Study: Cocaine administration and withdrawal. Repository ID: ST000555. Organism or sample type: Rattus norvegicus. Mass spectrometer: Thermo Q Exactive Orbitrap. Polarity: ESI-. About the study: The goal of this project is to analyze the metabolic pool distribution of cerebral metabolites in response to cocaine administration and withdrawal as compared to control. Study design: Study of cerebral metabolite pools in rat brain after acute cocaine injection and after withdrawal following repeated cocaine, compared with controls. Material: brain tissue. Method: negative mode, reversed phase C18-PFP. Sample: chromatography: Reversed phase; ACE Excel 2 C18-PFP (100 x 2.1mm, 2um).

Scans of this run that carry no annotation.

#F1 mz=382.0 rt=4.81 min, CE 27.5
MZ: 350.0 349.0 348.2
rel. int.: 100 29 3

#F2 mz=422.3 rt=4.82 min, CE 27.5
MZ: 316.1 256.1 124.0 232.0 317.2 203.0 150.9 378.2 257.2 406.2
rel. int.: 100 19 17 15 14 5 4 3 3 2

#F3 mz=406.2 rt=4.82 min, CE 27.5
MZ: 362.2 288.1 332.2 306.1
rel. int.: 100 36 25 3

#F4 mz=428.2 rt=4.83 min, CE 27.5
MZ: 354.2 265.2 384.2 409.3 266.2 383.1 325.1 385.3 410.2 327.2
rel. int.: 100 82 24 19 13 9 9 7 7 5

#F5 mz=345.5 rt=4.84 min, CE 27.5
MZ: 281.4 282.4 280.4 325.4 326.4 324.4 283.4 327.5 271.4 313.3
rel. int.: 100 62 51 30 21 15 8 5 4 4

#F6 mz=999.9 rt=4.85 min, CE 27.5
MZ: 985.4 980.6 982.4
rel. int.: 100 21 3

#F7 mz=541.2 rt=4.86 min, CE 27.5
MZ: 379.3 380.3 508.0 497.3 421.4 361.3 506.1 336.3 524.2 496.4
rel. int.: 100 15 10 6 6 6 4 3 2 2

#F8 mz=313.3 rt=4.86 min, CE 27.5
MZ: 251.3 295.2 252.3 296.2
rel. int.: 100 51 15 8

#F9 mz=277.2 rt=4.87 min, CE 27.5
MZ: 233.1 205.1 234.1 221.1 206.2
rel. int.: 100 47 14 7 7

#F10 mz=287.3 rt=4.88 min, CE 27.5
MZ: 269.2 270.2 267.1 251.3 171.1 242.9 155.1 241.3 283.2
rel. int.: 100 18 8 7 6 3 3 3 2

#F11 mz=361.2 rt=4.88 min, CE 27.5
MZ: 299.3 343.2 317.3 300.3 344.2 318.4 325.2
rel. int.: 100 43 24 20 9 4 4

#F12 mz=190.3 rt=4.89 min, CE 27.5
MZ: 190.2 189.4
rel. int.: 100 13

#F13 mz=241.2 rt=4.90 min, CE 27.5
MZ: 129.0 223.1 111.0 197.1 195.2 221.1 83.1 224.2 184.2 85.0
rel. int.: 100 74 7 5 4 3 3 2 2 2

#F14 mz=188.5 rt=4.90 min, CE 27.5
MZ: 188.2 169.2 127.0
rel. int.: 100 7 1

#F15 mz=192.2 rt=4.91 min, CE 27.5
MZ: 191.2 192.2
rel. int.: 100 20

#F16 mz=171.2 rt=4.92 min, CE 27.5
MZ: 171.1 153.1 127.0
rel. int.: 100 2 1

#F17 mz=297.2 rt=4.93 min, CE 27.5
MZ: 151.0 225.1 97.0 241.0 253.1 133.1 269.2 179.1 152.1 223.2
rel. int.: 100 43 4 4 4 3 3 3 2 2

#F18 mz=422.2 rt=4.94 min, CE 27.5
MZ: 316.1 124.0 256.1 232.0 203.1 317.2 392.2 390.1 377.2 314.2
rel. int.: 100 46 35 27 23 17 7 7 7 7

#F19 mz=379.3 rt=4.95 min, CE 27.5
MZ: 335.0 334.1 306.2 361.3 299.4 336.1 360.2 261.3 363.0 305.1
rel. int.: 100 73 63 51 40 39 35 33 30 27

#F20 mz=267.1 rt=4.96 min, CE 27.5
MZ: 223.1 249.2 179.2 157.0 224.2 181.0 195.0 208.8 180.1 248.2
rel. int.: 100 60 50 25 16 14 9 8 8 7

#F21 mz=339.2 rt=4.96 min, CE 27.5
MZ: 277.2 321.2 278.2 322.3 265.2 295.3 253.2
rel. int.: 100 37 18 7 6 3 2

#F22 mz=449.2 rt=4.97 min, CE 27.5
MZ: 385.2 386.3 243.0 431.1 404.2 355.2 285.1 432.2 405.3
rel. int.: 100 26 22 10 8 7 6 4 4

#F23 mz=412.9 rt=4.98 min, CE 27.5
MZ: 369.1
rel. int.: 100

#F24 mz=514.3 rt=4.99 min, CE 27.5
MZ: 514.3 496.2 353.3 497.4 371.3 412.4 430.5 432.4 414.5 351.3
rel. int.: 100 9 7 3 3 2 2 2 2 2

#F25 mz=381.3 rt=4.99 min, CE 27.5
MZ: 348.1 154.0 336.2 292.9 296.1 338.3 296.9 182.7 362.8 252.2
rel. int.: 100 54 38 28 25 22 21 18 18 17

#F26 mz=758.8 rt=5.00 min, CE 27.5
MZ: 379.4 714.1 475.0 739.5 725.2 476.0 749.5 736.6 743.6 380.2
rel. int.: 100 54 53 48 33 19 19 17 17 17

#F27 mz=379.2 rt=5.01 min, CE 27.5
MZ: 142.7 346.4 361.3 335.5
rel. int.: 100 86 62 58

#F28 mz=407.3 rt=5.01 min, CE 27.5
MZ: 345.3 343.3 346.4 344.4 353.2 289.2 327.3 371.3 389.4 325.3
rel. int.: 100 73 22 22 16 14 12 11 7 6

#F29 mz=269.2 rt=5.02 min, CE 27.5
MZ: 251.2 169.1 223.1 249.1 195.1 252.3 224.2 197.3 171.1 233.2
rel. int.: 100 23 21 8 7 7 6 6 5 4

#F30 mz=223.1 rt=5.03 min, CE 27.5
MZ: 141.0 96.0 124.1 195.1 205.2 223.1 98.1 179.2
rel. int.: 100 15 8 6 5 4 4 2

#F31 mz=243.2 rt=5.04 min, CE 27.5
MZ: 197.2 225.2 141.1 207.2 223.1 85.1 199.1 157.1
rel. int.: 100 14 14 9 8 3 3 2

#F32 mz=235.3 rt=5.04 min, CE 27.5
MZ: 191.1 173.2 192.2 217.0 218.1 163.1 108.9
rel. int.: 100 14 9 6 4 3 2

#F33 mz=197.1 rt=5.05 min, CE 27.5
MZ: 197.1 179.2 165.1 153.1 99.1 155.2 180.2 139.1 169.2 83.1
rel. int.: 100 13 4 3 2 2 1 1 1 1

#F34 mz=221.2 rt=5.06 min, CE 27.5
MZ: 177.1 203.2 123.0
rel. int.: 100 8 4

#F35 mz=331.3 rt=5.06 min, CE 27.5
MZ: 313.3 314.2 331.3
rel. int.: 100 22 5

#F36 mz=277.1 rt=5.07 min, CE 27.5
MZ: 233.1 205.2
rel. int.: 100 62

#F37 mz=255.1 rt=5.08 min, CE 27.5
MZ: 141.0 237.2 113.0 211.2 210.3 238.3 97.0 157.1
rel. int.: 100 33 27 9 5 5 4 2

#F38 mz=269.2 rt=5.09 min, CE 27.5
MZ: 225.2 251.2 139.1 157.1 141.0 226.3 127.1 252.2 155.1 250.3
rel. int.: 100 46 31 15 13 12 12 11 10 5

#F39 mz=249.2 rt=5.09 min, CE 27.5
MZ: 205.1 206.1
rel. int.: 100 10

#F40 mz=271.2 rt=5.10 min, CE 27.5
MZ: 253.1 225.2 226.1 254.2 252.1 143.0 144.0 155.2 269.3 153.0
rel. int.: 100 72 27 18 11 8 7 4 3 3

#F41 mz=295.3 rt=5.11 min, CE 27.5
MZ: 277.2 185.0 278.2 183.1 251.2 189.0 186.2 292.3 276.3 237.1
rel. int.: 100 56 17 17 8 4 4 4 4 4

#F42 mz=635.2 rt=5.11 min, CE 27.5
MZ: 407.2 481.3 408.3 543.2 307.1 463.3 380.9 482.3 253.2 544.4
rel. int.: 100 22 14 14 10 9 5 4 3 2

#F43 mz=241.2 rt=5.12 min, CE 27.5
MZ: 141.0
rel. int.: 100

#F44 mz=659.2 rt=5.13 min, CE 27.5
MZ: 431.3 505.3 432.4 567.3 245.0 307.1 487.2 506.4 482.3 566.6
rel. int.: 100 24 15 10 8 8 6 5 4 4

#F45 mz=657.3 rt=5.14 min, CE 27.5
MZ: 481.3 329.0 565.2 245.0 482.4 253.2 566.3 403.1 381.1 421.1
rel. int.: 100 53 52 34 17 12 10 7 2 2

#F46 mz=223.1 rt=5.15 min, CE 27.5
MZ: 205.2 223.1 178.1 203.1 179.2 187.1
rel. int.: 100 32 4 2 2 2

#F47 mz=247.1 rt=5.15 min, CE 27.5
MZ: 203.1 149.1 229.2
rel. int.: 100 10 4

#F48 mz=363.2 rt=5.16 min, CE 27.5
MZ: 345.2 288.0 289.3 344.2 279.1 244.4 138.1 325.8 272.0 363.2
rel. int.: 100 65 29 27 20 18 17 16 15 13

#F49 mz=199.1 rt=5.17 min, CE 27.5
MZ: 199.2 181.2
rel. int.: 100 1

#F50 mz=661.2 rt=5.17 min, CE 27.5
MZ: 433.3 507.3 434.4 245.1 569.3 489.3 307.0 508.3 279.3 490.2
rel. int.: 100 28 18 9 9 8 7 5 3 3

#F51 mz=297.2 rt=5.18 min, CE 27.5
MZ: 185.0 279.1 280.2 186.0 169.0 251.2 183.1
rel. int.: 100 42 6 4 3 2 2

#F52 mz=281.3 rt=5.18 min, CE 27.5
MZ: 206.9 281.2 263.1 163.2 264.4 237.2 206.2 253.3 247.3 261.2
rel. int.: 100 62 51 41 8 7 6 5 4 3

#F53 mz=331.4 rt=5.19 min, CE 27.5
MZ: 313.3 314.2 331.2
rel. int.: 100 15 3

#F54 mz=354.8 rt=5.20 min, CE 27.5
MZ: 297.2 327.3 311.2 337.2 124.0 326.1 292.8 321.8 309.6 267.2
rel. int.: 100 82 73 53 30 24 22 18 18 18

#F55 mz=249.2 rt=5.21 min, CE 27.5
MZ: 205.1 231.1 151.1 229.1
rel. int.: 100 16 5 4

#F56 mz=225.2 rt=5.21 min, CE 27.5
MZ: 225.2 207.2 208.2
rel. int.: 100 6 1

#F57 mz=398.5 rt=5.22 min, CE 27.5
MZ: 369.2 370.2 335.3 353.2 340.3 355.2 379.3 354.1 341.2 396.3
rel. int.: 100 33 15 14 12 11 9 9 8 7

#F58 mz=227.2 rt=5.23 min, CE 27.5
MZ: 227.1 208.1 209.2 95.0
rel. int.: 100 100 8 3

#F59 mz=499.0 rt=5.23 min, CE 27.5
MZ: 249.2 225.3 481.5 440.9 250.3 499.3 468.5 454.4 480.4 445.2
rel. int.: 100 43 35 21 18 16 12 11 11 10

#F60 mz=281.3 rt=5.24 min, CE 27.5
MZ: 281.3 263.3 264.3 95.1 253.2 261.2 111.0 83.0 151.9 245.2
rel. int.: 100 95 25 10 9 7 6 4 3 3
